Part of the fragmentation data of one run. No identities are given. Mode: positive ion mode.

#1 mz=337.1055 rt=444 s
337.108; 10000 / 327.914; 384 / 253.063; 461 / 210.967; 422 / 173.130; 384
135.119; 422

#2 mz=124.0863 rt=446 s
124.087; 10000 / 116.974; 380

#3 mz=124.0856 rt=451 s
124.088; 10000 / 84.057; 227

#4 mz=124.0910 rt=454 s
124.088; 10000 / 119.933; 155 / 115.967; 192

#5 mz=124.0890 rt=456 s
124.088; 10000 / 108.046; 294 / 101.540; 294

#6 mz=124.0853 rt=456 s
124.087; 10000 / 110.083; 352 / 84.048; 367

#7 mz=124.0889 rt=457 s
124.088; 10000 / 83.061; 178

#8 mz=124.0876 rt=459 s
124.087; 10000 / 116.159; 310

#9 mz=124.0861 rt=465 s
124.088; 10000 / 124.053; 205 / 124.040; 187 / 123.965; 242 / 123.091; 1231

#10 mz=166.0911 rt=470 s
149.080; 693 / 125.115; 792 / 125.075; 990 / 124.087; 10000 / 107.968; 924
84.961; 561 / 83.028; 792

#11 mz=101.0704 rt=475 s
101.072; 10000 / 98.007; 3953

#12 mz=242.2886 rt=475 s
201.116; 10000 / 162.117; 8332 / 156.893; 7997 / 127.052; 7997

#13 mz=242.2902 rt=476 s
203.097; 4720 / 202.071; 10000 / 184.890; 9163 / 183.153; 8885 / 141.123; 9440
111.117; 6112 / 85.105; 6389

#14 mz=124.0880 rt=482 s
124.087; 10000 / 84.044; 176 / 83.059; 446

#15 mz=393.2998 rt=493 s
393.297; 5171 / 391.700; 892 / 348.802; 892 / 252.193; 923 / 200.954; 739
168.043; 1415 / 161.094; 1016 / 149.025; 10000 / 149.001; 862 / 107.967; 984

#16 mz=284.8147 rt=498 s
283.159; 10000 / 265.155; 7400 / 262.897; 5200 / 237.009; 4600 / 235.892; 3599
233.905; 3801 / 228.875; 5200 / 152.054; 4401 / 143.071; 6601 / 98.104; 4800

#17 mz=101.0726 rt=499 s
101.071; 10000 / 89.004; 505 / 83.090; 505

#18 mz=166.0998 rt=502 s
166.097; 10000 / 151.064; 580 / 149.070; 326 / 148.088; 489 / 126.105; 688
125.067; 688 / 124.087; 6069 / 115.967; 471 / 84.065; 598 / 84.044; 471

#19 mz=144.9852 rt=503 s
135.973; 448 / 131.937; 570 / 124.013; 652 / 123.964; 794 / 121.966; 10000
119.975; 428 / 104.048; 428 / 103.953; 489 / 103.047; 489 / 85.040; 1080

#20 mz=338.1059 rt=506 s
338.108; 10000 / 336.321; 4330 / 321.322; 6500 / 284.281; 3833 / 212.200; 4499
209.075; 4667 / 163.152; 3833 / 147.093; 6167 / 86.061; 4667 / 84.040; 4667

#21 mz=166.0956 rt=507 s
166.098; 10000 / 148.089; 1804 / 126.067; 1381 / 125.086; 1677 / 124.088; 7090
83.058; 382

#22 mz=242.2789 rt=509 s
180.081; 10000 / 142.157; 9629

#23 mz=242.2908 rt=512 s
226.184; 2473 / 225.226; 2809 / 220.991; 2921 / 220.878; 3709 / 213.005; 2696
184.887; 10000 / 178.956; 2360 / 129.044; 2585 / 90.973; 2473

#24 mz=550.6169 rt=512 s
391.379; 4184 / 384.741; 4897 / 299.343; 3774 / 298.346; 5814 / 296.254; 3061
282.290; 3162 / 273.188; 3061 / 244.166; 3061 / 190.904; 10000 / 117.091; 7549

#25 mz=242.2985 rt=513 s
233.816; 3529 / 225.904; 4706 / 184.888; 10000 / 183.101; 4510 / 135.085; 3922

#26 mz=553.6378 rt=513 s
552.044; 843 / 551.709; 3899 / 551.630; 5947 / 551.355; 1522 / 550.704; 644
550.631; 10000 / 342.768; 527 / 300.290; 831 / 298.352; 1932 / 280.267; 445

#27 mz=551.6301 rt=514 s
551.637; 10000 / 549.343; 567 / 531.334; 480 / 498.856; 567 / 298.347; 2894
282.279; 1003 / 219.008; 480 / 190.899; 901 / 161.092; 494 / 118.097; 742

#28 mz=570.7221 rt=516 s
570.722; 10000 / 568.568; 2798 / 550.354; 624 / 439.290; 745 / 309.837; 624
282.270; 865 / 186.120; 1046 / 159.975; 604 / 123.123; 885 / 99.082; 684

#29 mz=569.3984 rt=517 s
566.557; 7593 / 497.327; 7593 / 447.730; 6665 / 300.292; 7407 / 282.279; 7222
247.823; 6294 / 184.892; 9258 / 140.075; 10000 / 115.075; 6113 / 81.031; 8335

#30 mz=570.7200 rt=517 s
570.720; 10000 / 568.564; 718 / 329.706; 309 / 300.286; 504 / 284.824; 282
244.168; 356 / 215.144; 436 / 176.138; 423 / 157.107; 450 / 117.094; 611

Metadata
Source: Homo sapiens
Mass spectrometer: impact
Preparation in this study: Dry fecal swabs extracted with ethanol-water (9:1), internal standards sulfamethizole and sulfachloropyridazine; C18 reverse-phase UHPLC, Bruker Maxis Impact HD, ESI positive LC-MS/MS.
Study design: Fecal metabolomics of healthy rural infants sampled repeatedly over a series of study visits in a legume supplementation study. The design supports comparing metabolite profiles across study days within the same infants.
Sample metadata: clinical group: healthy; material: feces; method: C18 reverse phase, ESI positive, Maxis Impact HD; extract: ethanol-water (9:1); time: day 24
Data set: Malawi Legume Study
